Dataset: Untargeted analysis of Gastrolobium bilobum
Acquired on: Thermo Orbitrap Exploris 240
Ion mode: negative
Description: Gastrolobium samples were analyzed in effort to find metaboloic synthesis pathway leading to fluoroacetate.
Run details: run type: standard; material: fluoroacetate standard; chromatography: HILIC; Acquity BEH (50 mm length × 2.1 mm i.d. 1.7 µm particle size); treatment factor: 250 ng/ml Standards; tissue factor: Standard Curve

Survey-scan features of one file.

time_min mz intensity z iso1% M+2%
1.36 163.9857 2.8e4 - - -
1.36 114.9341 5.9e4 - - -
1.36 241.0723 5.8e4 2 45 -
1.36 483.1520 4.8e4 - - -
1.36 121.0394 3.6e4 - - -
1.36 82.0285 3.5e4 - - -
1.36 99.9258 2.3e5 - - -
1.36 274.8904 3.0e4 - - -
1.36 182.8967 2.7e4 - - -
1.37 400.9094 2.5e4 - - -
1.37 61.9894 3.9e4 - - -
1.37 63.9926 2.7e4 - - -
1.37 145.9497 2.8e4 - - -
1.37 231.9386 2.6e4 - - -
1.37 199.0065 2.7e4 - - -
1.38 348.8958 3.9e4 - - -
1.38 180.9730 1.1e5 - - -
1.38 119.9243 5.0e4 - - -
1.38 265.9504 4.4e4 - - -
1.38 203.9368 3.7e4 - - -
1.38 157.0118 2.4e4 - - -
1.38 367.9065 4.0e4 - - -
1.38 83.9310 2.8e4 - - -
1.39 248.5816 8.3e4 - - -
1.39 555.2202 3.5e4 - - -
1.39 248.9605 1.7e5 - - -
1.39 519.1497 3.1e4 - - -
1.39 134.8977 2.8e4 - - -
1.39 315.9273 2.5e4 - - -
1.39 91.0003 2.5e5 - - -
1.39 91.0120 4.1e4 - - -
1.39 251.0205 3.4e4 - - -
1.39 102.9378 3.0e4 - - -
1.39 68.9957 8.4e4 - - -
1.39 306.9193 5.0e4 - - -
1.40 268.9015 2.6e4 - - -
1.40 483.1518 3.0e4 - - -
1.40 196.9470 2.8e4 - - -
1.40 280.9083 2.6e4 - - -
1.40 175.0012 2.6e4 - - -
1.40 129.9758 2.2e5 - - -
1.40 174.0021 3.6e4 - - -
1.40 163.9857 3.4e4 - - -
1.40 242.9997 2.6e4 - - -
1.40 197.9632 2.8e5 - - -
1.40 349.9120 2.6e4 - - -
1.40 400.9093 2.5e4 - - -
1.41 182.8966 2.7e4 - - -
1.41 165.0226 9.9e4 - - -
1.41 238.9317 7.7e4 - - -
1.41 336.9477 3.3e4 - - -
1.41 240.9288 3.3e4 - - -
1.41 252.9037 2.6e4 - - -
1.41 332.9220 5.8e4 - - -
1.41 333.9384 3.5e4 - - -
1.41 303.8959 3.1e4 - - -
1.41 234.9581 2.6e4 - - -
1.41 210.9693 2.6e4 - - -
1.41 239.0665 9.1e4 - - -
1.41 316.9480 7.0e4 - - -
1.41 238.9496 3.8e4 - - -
1.41 121.0394 3.1e4 - - -
1.41 134.0347 2.7e4 - - -
1.41 147.0187 2.6e4 - - -
1.42 264.9344 9.4e4 - - -
1.42 189.9212 2.5e4 - - -
1.42 266.0855 7.9e4 - - -
1.42 249.0954 4.6e4 - - -
1.42 288.9469 3.5e4 - - -
1.42 230.9002 2.8e4 - - -
1.42 145.0394 2.7e4 - - -
1.42 90.9928 2.5e4 - - -
1.42 240.8709 3.0e4 - - -
1.42 174.9263 2.9e4 - - -
1.42 362.8752 2.7e4 - - -
1.42 400.9093 2.4e4 - - -
1.43 322.8932 4.8e4 - - -
1.43 184.9929 2.9e4 - - -
1.43 119.9075 2.8e4 - - -
1.43 199.0069 2.7e4 - - -
1.43 91.0157 2.5e4 - - -
1.43 94.9806 2.8e4 - - -
1.43 394.8907 3.1e4 - - -
1.43 207.0511 2.5e4 - - -
1.44 101.9414 4.8e4 - - -
1.44 323.9095 2.9e4 - - -
1.44 174.9547 2.9e4 - - -
1.44 176.8843 2.8e4 - - -
1.44 228.9030 3.8e4 - - -
1.44 315.9277 3.0e4 - - -
1.44 184.9160 4.4e4 - - -
1.44 114.9899 2.4e4 - - -
1.45 98.9392 1.6e5 - - -
1.45 213.0156 2.4e4 - - -
1.45 549.2017 1.1e5 1 35 86
1.45 541.1695 9.8e4 1 24 -
1.45 68.9957 9.2e4 - - -
1.45 539.1725 8.4e4 1 33 -
1.45 566.1912 3.6e4 - - -
1.45 316.8747 3.5e4 - - -
1.45 238.8699 2.9e4 - - -
1.45 134.0347 2.8e4 - - -
1.46 251.0204 4.1e4 - - -
1.46 118.9268 3.5e4 - - -
1.46 129.9364 9.6e4 - - -
1.46 120.0316 1.6e5 - - -
1.46 196.9020 1.0e5 - - -
1.46 68.9957 7.3e4 - - -
1.46 174.9556 4.0e4 - - -
1.46 196.9470 3.8e4 - - -
1.46 357.8789 3.4e4 - - -
1.46 240.9289 2.8e4 - - -
1.46 194.8557 2.7e4 - - -
1.46 122.0234 2.7e4 - - -
1.46 249.9422 2.4e4 - - -
1.47 135.9710 3.9e4 - - -
1.47 280.9085 3.2e4 - - -
1.47 196.8532 3.2e4 - - -
1.47 166.9937 3.2e4 - - -
1.47 185.9474 2.5e4 - - -
1.48 126.8811 3.3e4 - - -
1.48 80.0017 2.6e4 - - -
1.48 260.9164 2.6e4 - - -
1.48 187.0976 2.6e4 - - -
1.48 178.9034 2.6e4 - - -
1.48 237.8711 2.5e4 - - -
1.48 192.9288 5.4e4 - - -
1.48 197.8898 5.0e4 - - -
1.48 174.9558 4.7e4 - - -
1.48 63.9926 3.5e4 - - -
1.48 270.8889 2.8e4 - - -
1.48 364.9282 2.7e4 - - -
1.49 315.9380 5.3e4 - - -
1.49 102.9319 1.1e5 - - -
1.49 273.8829 7.0e4 - - -
1.49 112.9993 4.2e4 - - -
1.49 147.0186 4.1e4 - - -
1.49 177.9131 3.6e4 - - -
1.49 170.8380 3.3e4 - - -
1.49 203.0751 2.9e4 - - -
1.49 235.9086 2.7e4 - - -
1.49 70.9461 2.8e4 - - -
1.49 197.8522 1.3e5 - - -
1.49 195.8552 1.1e5 - - -
1.49 328.9591 2.5e4 - - -
1.49 238.8701 2.5e4 - - -
1.50 289.9081 4.3e4 - - -
1.50 188.9333 2.7e4 - - -
1.50 213.0157 2.6e4 - - -
1.50 314.9304 6.4e4 - - -
1.50 174.9558 5.5e4 - - -
1.50 275.8791 2.7e4 - - -
1.50 83.9310 2.7e4 - - -
1.50 278.0005 1.5e5 - - -
1.50 255.8805 6.8e4 - - -
1.50 315.8933 4.1e4 - - -
1.50 249.9425 2.6e4 - - -
1.50 199.8501 8.4e4 - - -
1.50 217.8802 3.8e4 - - -
1.50 194.9243 3.5e4 - - -
1.50 275.8877 3.1e4 - - -
1.50 168.8317 3.0e4 - - -
1.50 257.9242 3.0e4 - - -
1.50 196.8532 2.8e4 - - -
1.50 287.9503 2.5e4 - - -
1.51 362.8755 4.8e4 - - -
1.51 103.0037 4.3e4 - - -
1.51 137.8919 3.1e4 - - -
1.51 335.8910 5.8e4 - - -
1.51 290.8938 4.5e4 - - -
1.51 196.9943 2.7e4 - - -
1.51 68.9958 9.1e4 - - -
1.51 339.8382 4.2e4 - - -
1.51 173.8316 3.8e4 - - -
1.51 96.9697 3.2e4 - - -
1.51 66.0098 9.3e4 - - -
1.51 189.9316 5.1e4 - - -
1.51 237.8713 3.4e4 - - -
1.52 279.9965 3.4e4 - - -
1.52 313.9310 1.8e5 - - -
1.52 68.9957 8.4e4 - - -
1.52 115.0037 3.4e4 - - -
1.52 367.9064 3.2e4 - - -
1.52 203.0739 3.2e4 - - -
1.52 160.0377 3.8e4 - - -
1.52 366.8865 2.7e4 - - -
1.52 98.9068 2.6e4 - - -
1.52 190.8425 4.9e4 - - -
1.52 194.8557 2.9e4 - - -
1.52 207.0511 2.8e4 - - -
1.53 328.9978 4.5e4 - - -
1.53 135.9209 4.3e4 - - -
1.53 170.8380 3.6e4 - - -
1.53 144.9267 3.1e4 - - -
1.53 274.8801 4.5e4 - - -
1.53 336.9478 4.1e4 - - -
1.53 134.0346 2.8e4 - - -
1.53 196.9099 2.4e4 - - -
1.53 201.8478 4.0e4 - - -
1.53 119.9243 3.9e4 - - -
1.53 293.8543 7.4e4 - - -
1.53 271.1062 1.5e5 - - -
1.53 68.9958 7.3e4 - - -
1.53 325.8622 5.2e4 - - -
1.53 297.8691 2.8e4 - - -
1.53 177.9131 2.7e4 - - -
1.53 155.8742 2.5e4 - - -
1.54 309.0800 1.3e5 - - -
1.54 192.9114 6.8e4 - - -
1.54 140.9861 4.3e4 - - -
1.54 389.0423 3.4e4 - - -
1.54 119.9076 3.1e4 - - -
1.54 310.9021 2.5e4 - - -
1.54 174.9559 6.1e4 - - -
1.54 96.0203 4.2e4 - - -
1.54 134.0473 4.0e4 - - -
1.54 147.0185 2.9e4 - - -
1.54 174.9264 2.5e4 - - -
1.54 385.0994 6.0e4 - - -
1.54 317.1118 4.5e4 - - -
1.54 166.9937 2.8e4 - - -
1.54 273.8912 1.8e5 - - -
1.54 75.0087 8.9e4 - - -
1.54 262.9760 4.7e4 - - -
1.54 128.8781 3.3e4 - - -
1.54 168.8320 3.1e4 - - -
1.54 101.9809 2.6e4 - - -
1.55 185.9474 3.6e4 - - -
1.55 188.9330 2.8e4 - - -
1.55 238.9494 2.5e4 - - -
1.55 221.8426 2.8e4 - - -
1.55 215.9368 2.7e4 - - -
1.55 318.8729 2.6e4 - - -
1.55 137.0244 2.5e4 - - -
1.55 179.9028 2.4e4 - - -
1.55 195.9058 1.8e5 - - -
1.55 364.8894 4.7e4 - - -
1.55 173.0455 3.8e4 - - -
1.55 163.9857 3.1e4 - - -
1.55 63.9926 4.5e4 - - -
1.55 238.8701 3.0e4 - - -
1.55 297.1532 2.4e4 - - -
1.56 132.9002 4.1e4 - - -
1.56 315.9273 3.5e4 - - -
1.56 300.9208 2.9e4 - - -
1.56 135.9210 2.7e4 - - -
1.56 173.8314 4.7e4 - - -
1.56 249.9222 2.7e4 - - -
1.57 275.8879 3.2e4 - - -
1.57 237.8711 3.0e4 - - -
1.57 216.8765 2.8e4 - - -
1.57 175.8283 2.7e4 - - -
1.57 350.8606 4.5e4 - - -
1.57 299.8660 2.5e4 - - -
1.57 98.9719 8.1e4 - - -
1.57 68.0142 3.5e4 - - -
1.57 228.9867 3.5e4 - - -
1.57 364.9281 3.2e4 - - -
1.57 232.9245 9.3e4 - - -
1.57 242.9435 4.0e4 - - -
1.57 242.8735 3.3e4 - - -
1.57 328.9588 3.1e4 - - -
1.57 310.9015 2.6e4 - - -
1.57 278.9304 2.5e4 - - -
1.58 237.9494 1.4e5 - - -
1.58 231.9372 6.7e4 - - -
1.58 342.8775 3.7e4 - - -
1.58 102.9488 3.2e4 - - -
1.58 298.8878 2.9e4 - - -
1.58 238.9489 2.6e4 - - -
1.58 239.9454 2.4e4 - - -
1.58 119.9470 2.6e5 - - -
1.58 218.9635 2.0e5 - - -
1.58 174.9559 8.3e4 - - -
1.58 268.9014 5.3e4 - - -
1.58 332.9221 4.1e4 - - -
1.58 367.9066 3.5e4 - - -
1.58 212.9109 3.0e4 - - -
1.58 203.0751 2.8e4 - - -
1.58 145.0506 4.4e4 - - -
1.58 290.9048 4.0e4 - - -
1.58 240.9287 3.9e4 - - -
1.58 186.9341 3.3e4 - - -
1.58 177.9130 2.7e4 - - -
1.59 127.0259 1.6e5 - - -
1.59 394.8910 3.9e4 - - -
1.59 112.0153 2.5e4 - - -
1.59 172.9579 2.1e5 - - -
1.59 322.8929 4.6e4 - - -
1.59 249.9424 3.0e4 - - -
1.59 252.9784 7.6e4 - - -
1.59 316.9481 5.4e4 - - -
1.59 275.8794 2.8e4 - - -
1.59 188.9497 2.5e4 - - -
1.59 288.9086 2.0e5 - - -
1.59 286.9508 1.7e5 - - -
1.59 250.9816 1.4e5 - - -
1.59 306.9192 5.9e4 - - -
1.59 212.0037 4.3e4 - - -
1.60 326.9034 8.7e4 - - -
1.60 184.9846 6.4e4 - - -
1.60 228.9028 5.6e4 - - -
1.60 291.0159 5.3e4 - - -
1.60 210.9008 4.4e4 - - -
1.60 270.8983 2.5e4 - - -
1.60 241.0190 1.7e5 - - -
1.60 163.0028 8.7e4 - - -
1.60 255.0596 6.0e4 - - -
1.60 212.9648 5.1e4 - - -
1.60 79.0176 5.0e4 - - -
1.60 296.8903 4.2e4 - - -
1.60 383.1897 3.2e4 - - -
1.60 400.8358 3.2e4 - - -
1.60 176.8259 1.1e5 - - -
1.60 287.9115 8.0e4 - - -
1.60 212.9275 9.7e4 - - -
1.61 291.8572 1.8e5 - - -
1.61 289.8904 7.3e4 - - -
1.61 157.9313 3.8e4 - - -
1.61 288.8586 3.5e4 - - -
1.61 171.9469 1.6e5 - - -
1.61 96.9697 6.7e4 - - -
1.61 115.0037 2.9e4 - - -
1.61 233.9297 1.8e5 - - -
1.61 216.8765 1.1e5 - - -
1.61 321.9037 1.1e5 - - -
1.61 188.9419 8.9e4 - - -
1.61 174.8871 7.6e4 - - -
1.61 132.9002 6.3e4 - - -
1.61 185.9474 5.9e4 - - -
1.61 220.8711 4.6e4 - - -
1.61 278.8297 4.1e4 - - -
1.61 267.8479 2.8e5 - - -
1.61 177.9029 2.8e5 1 18 -
1.61 232.8536 2.6e5 - - -
1.61 301.8631 2.5e5 - - -
1.61 357.8802 2.1e5 - - -
1.61 205.8398 2.1e5 - - -
1.61 158.8467 1.8e5 - - -
1.61 135.8948 1.5e5 - - -
1.61 172.8425 1.3e5 - - -
1.61 182.8714 1.3e5 - - -
1.61 223.8394 1.1e5 - - -
1.61 301.8169 1.0e5 - - -
1.61 154.8688 9.6e4 - - -
1.61 163.8974 9.3e4 - - -
1.61 211.8854 8.6e4 - - -
1.61 196.8771 8.0e4 - - -
1.61 227.0578 7.7e4 - - -
1.61 268.8009 7.1e4 - - -
1.61 150.8867 6.0e4 - - -
1.61 208.8452 5.3e4 - - -
1.61 152.8837 5.1e4 - - -
1.61 269.8447 4.8e4 - - -
1.61 226.8163 4.7e4 - - -
1.61 110.8991 4.6e4 - - -
1.61 196.8531 3.5e4 - - -
1.62 248.9218 2.8e5 - - -
1.62 260.8159 2.7e5 - - -
1.62 214.8797 2.5e5 - - -
1.62 223.9000 2.1e5 - - -
1.62 207.8368 1.9e5 - - -
1.62 234.8509 1.8e5 - - -
1.62 359.8773 1.8e5 - - -
1.62 193.8155 1.6e5 - - -
1.62 319.8269 1.4e5 - - -
1.62 174.8396 1.3e5 - - -
1.62 265.8865 1.1e5 - - -
1.62 157.8627 9.4e4 - - -
1.62 298.8226 9.1e4 - - -
1.62 220.8535 8.2e4 - - -
1.62 156.8658 7.5e4 - - -
1.62 284.7752 6.6e4 - - -
1.62 313.8381 6.5e4 - - -
1.62 137.8918 6.4e4 - - -
1.62 184.8684 6.2e4 - - -
1.62 227.0539 6.1e4 - - -
1.62 96.9221 6.0e4 - - -
1.62 70.9461 5.8e4 - - -
1.62 210.8424 5.8e4 - - -
1.62 203.9368 5.7e4 - - -
1.62 192.9001 5.6e4 - - -
1.62 119.9076 5.4e4 - - -
1.62 375.8002 5.3e4 - - -
1.62 217.8734 4.9e4 - - -
1.62 220.8456 4.9e4 - - -
1.62 212.8395 3.3e4 - - -
1.62 362.8756 3.2e4 - - -
1.62 337.7935 2.8e5 1 15 28
1.62 80.9748 2.5e5 - - -
1.62 94.9250 2.3e5 - - -
1.62 173.8282 1.8e5 - - -
1.62 177.9131 9.1e4 - - -
1.62 108.9020 7.9e4 - - -
1.62 222.9031 7.6e4 - - -
1.62 270.7982 5.9e4 - - -
1.62 292.8566 5.6e4 - - -
1.62 229.0016 4.9e4 - - -
1.62 175.9418 4.7e4 - - -
1.62 230.9000 4.7e4 - - -
